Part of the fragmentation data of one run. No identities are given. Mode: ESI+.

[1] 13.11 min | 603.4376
#	Product m/z	rel_int
1	133.091	7
2	179.001	6
3	180.916	7
4	218.926	7
5	226.945	10
6	229.994	6
7	265.964	6
8	266.249	6
9	273.172	6
10	302.049	6
11	362.930	6
12	371.151	7
13	433.253	6
14	451.047	7
15	510.204	6
16	543.452	7
17	551.616	7
18	569.214	6
19	572.476	6
20	573.281	5
21	601.466	40
22	603.443	100

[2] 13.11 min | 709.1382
#	Product m/z	rel_int
1	119.043	33
2	121.108	40
3	158.964	92
4	162.943	36
5	226.949	37
6	248.241	32
7	259.800	38
8	299.130	33
9	301.216	49
10	302.212	33
11	329.322	34
12	383.140	49
13	437.188	38
14	443.345	32
15	495.270	62
16	496.291	35
17	541.005	33
18	663.385	40
19	672.422	49
20	706.422	33
21	706.497	100
22	707.012	40

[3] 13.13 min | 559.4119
#	Product m/z	rel_int
1	128.144	5
2	129.072	7
3	162.941	5
4	180.076	6
5	190.023	5
6	238.920	6
7	279.727	5
8	284.169	5
9	285.062	6
10	301.213	5
11	319.663	7
12	342.703	4
13	356.765	5
14	406.322	5
15	439.852	5
16	526.316	6
17	551.411	6
18	554.612	5
19	556.099	5
20	557.066	5
21	557.438	49
22	559.417	100

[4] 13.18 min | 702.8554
#	Product m/z	rel_int
1	108.866	6
2	158.965	33
3	159.976	6
4	170.800	6
5	174.007	6
6	221.223	7
7	222.116	7
8	226.913	6
9	226.953	100
10	226.997	6
11	252.879	6
12	294.937	6
13	294.972	6
14	315.220	6
15	362.936	13
16	430.910	7
17	435.258	6
18	457.295	7
19	506.171	6
20	584.352	7
21	633.395	7
22	671.447	7

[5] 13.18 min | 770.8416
#	Product m/z	rel_int
1	152.067	7
2	158.964	45
3	193.817	8
4	194.088	7
5	226.829	7
6	226.951	100
7	227.959	8
8	245.000	8
9	294.856	7
10	294.939	8
11	311.085	7
12	316.894	7
13	362.932	16
14	363.932	14
15	404.915	7
16	429.788	7
17	430.921	7
18	434.746	9
19	437.196	10
20	472.932	9
21	737.474	11
22	740.421	7

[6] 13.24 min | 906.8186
#	Product m/z	rel_int
1	114.922	10
2	158.962	12
3	160.970	8
4	200.956	8
5	226.952	100
6	227.956	15
7	265.970	8
8	294.936	14
9	306.876	7
10	362.929	13
11	401.943	9
12	412.944	7
13	414.252	9
14	430.918	25
15	498.905	7
16	507.151	9
17	563.313	8
18	566.908	7
19	635.851	8
20	638.303	8
21	837.586	18
22	840.322	7

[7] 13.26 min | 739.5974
#	Product m/z	rel_int
1	129.989	8
2	153.099	8
3	158.962	19
4	216.925	9
5	220.933	8
6	226.950	51
7	264.233	8
8	265.963	10
9	298.307	8
10	348.211	8
11	363.248	8
12	378.429	9
13	381.297	100
14	381.358	8
15	382.302	26
16	383.301	17
17	385.170	8
18	430.915	11
19	440.332	8
20	465.208	8
21	467.199	9
22	495.281	8

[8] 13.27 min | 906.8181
#	Product m/z	rel_int
1	129.987	7
2	157.934	8
3	158.966	31
4	198.937	10
5	217.767	7
6	226.952	100
7	227.777	7
8	227.951	15
9	251.153	8
10	276.928	7
11	294.939	8
12	295.920	7
13	348.891	11
14	362.927	51
15	388.057	7
16	430.915	27
17	431.936	8
18	498.904	12
19	698.096	7
20	737.601	8
21	837.581	10
22	845.088	7

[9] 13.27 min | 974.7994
#	Product m/z	rel_int
1	98.002	7
2	104.063	8
3	112.016	13
4	158.962	13
5	159.969	7
6	226.951	100
7	227.198	9
8	242.923	10
9	278.009	9
10	287.132	8
11	362.927	29
12	381.296	9
13	404.899	7
14	413.256	9
15	430.917	39
16	431.907	11
17	456.843	8
18	498.911	26
19	566.892	16
20	572.352	12
21	634.894	11
22	716.511	7

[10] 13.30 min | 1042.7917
#	Product m/z	rel_int
1	131.870	9
2	200.961	11
3	216.921	9
4	226.951	100
5	243.943	9
6	265.953	12
7	270.978	11
8	271.076	12
9	362.927	37
10	406.441	10
11	430.911	36
12	447.919	12
13	455.172	9
14	498.902	18
15	499.889	11
16	500.910	9
17	566.887	26
18	634.880	14
19	702.841	10
20	734.824	10
21	891.883	10
22	1040.985	11

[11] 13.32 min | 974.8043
#	Product m/z	rel_int
1	126.126	9
2	143.956	12
3	158.961	19
4	159.967	11
5	169.131	9
6	197.972	9
7	214.140	11
8	226.952	100
9	228.965	9
10	265.953	11
11	298.916	9
12	362.927	65
13	430.912	45
14	431.912	21
15	446.875	10
16	456.847	10
17	473.870	9
18	498.898	14
19	636.854	10
20	704.890	11
21	741.817	9
22	754.573	9

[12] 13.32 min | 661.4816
#	Product m/z	rel_int
1	145.959	6
2	158.969	14
3	172.115	10
4	184.888	6
5	184.910	7
6	224.980	7
7	235.001	6
8	255.926	6
9	294.938	12
10	318.873	7
11	320.863	6
12	325.127	6
13	448.518	7
14	457.213	6
15	471.100	8
16	481.426	6
17	491.346	7
18	495.250	12
19	527.288	8
20	561.103	6
21	649.884	7
22	661.484	100

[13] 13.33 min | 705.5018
#	Product m/z	rel_int
1	129.987	6
2	158.965	75
3	162.943	7
4	189.866	7
5	200.945	6
6	226.950	100
7	251.216	5
8	254.949	6
9	264.931	5
10	266.983	6
11	284.262	6
12	294.940	12
13	322.902	5
14	345.068	7
15	362.922	10
16	430.923	8
17	453.166	6
18	498.898	6
19	527.224	5
20	566.907	6
21	603.402	6
22	606.412	7

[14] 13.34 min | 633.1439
#	Product m/z	rel_int
1	119.882	2
2	151.175	2
3	158.884	2
4	158.964	26
5	159.968	4
6	221.925	3
7	226.224	3
8	226.950	41
9	239.098	2
10	252.913	2
11	284.994	2
12	350.912	2
13	358.277	2
14	362.927	3
15	481.081	2
16	541.546	3
17	590.182	3
18	598.747	2
19	630.421	3
20	630.761	3
21	631.440	5
22	633.149	100

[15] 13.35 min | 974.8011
#	Product m/z	rel_int
1	158.964	28
2	165.125	9
3	183.115	8
4	201.192	9
5	226.951	100
6	227.964	8
7	265.976	8
8	294.931	17
9	295.724	8
10	352.906	8
11	359.876	9
12	361.967	8
13	362.924	56
14	382.194	9
15	401.677	9
16	430.909	34
17	471.953	8
18	498.812	8
19	498.897	23
20	563.860	9
21	702.884	8
22	771.843	8

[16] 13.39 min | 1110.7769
#	Product m/z	rel_int
1	158.964	18
2	193.022	7
3	197.967	7
4	207.104	7
5	226.952	100
6	227.954	7
7	230.806	7
8	248.990	8
9	283.015	7
10	362.922	61
11	401.944	8
12	430.908	25
13	498.897	14
14	537.888	9
15	566.886	17
16	598.829	8
17	634.878	11
18	642.471	7
19	702.503	8
20	721.521	8
21	839.858	7
22	1042.784	7

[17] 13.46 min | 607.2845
#	Product m/z	rel_int
1	158.967	10
2	226.951	9
3	431.189	12
4	433.240	18
5	445.196	11
6	446.197	10
7	447.213	11
8	459.222	15
9	460.228	32
10	461.234	41
11	462.240	16
12	473.234	12
13	487.247	8
14	492.247	9
15	505.230	13
16	505.246	14
17	506.227	9
18	519.248	15
19	547.270	64
20	548.265	20
21	549.278	14
22	607.291	100

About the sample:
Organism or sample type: Psychotria acuminata
Instrument: impact
Preparation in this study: Plant extracts analysed at 10x, 20x or 100x dilution by LC-MS/MS on a Bruker impact QTOF.
Material: plant extract
Dose: 100x dilution
Project: Psychotria Plant Extracts
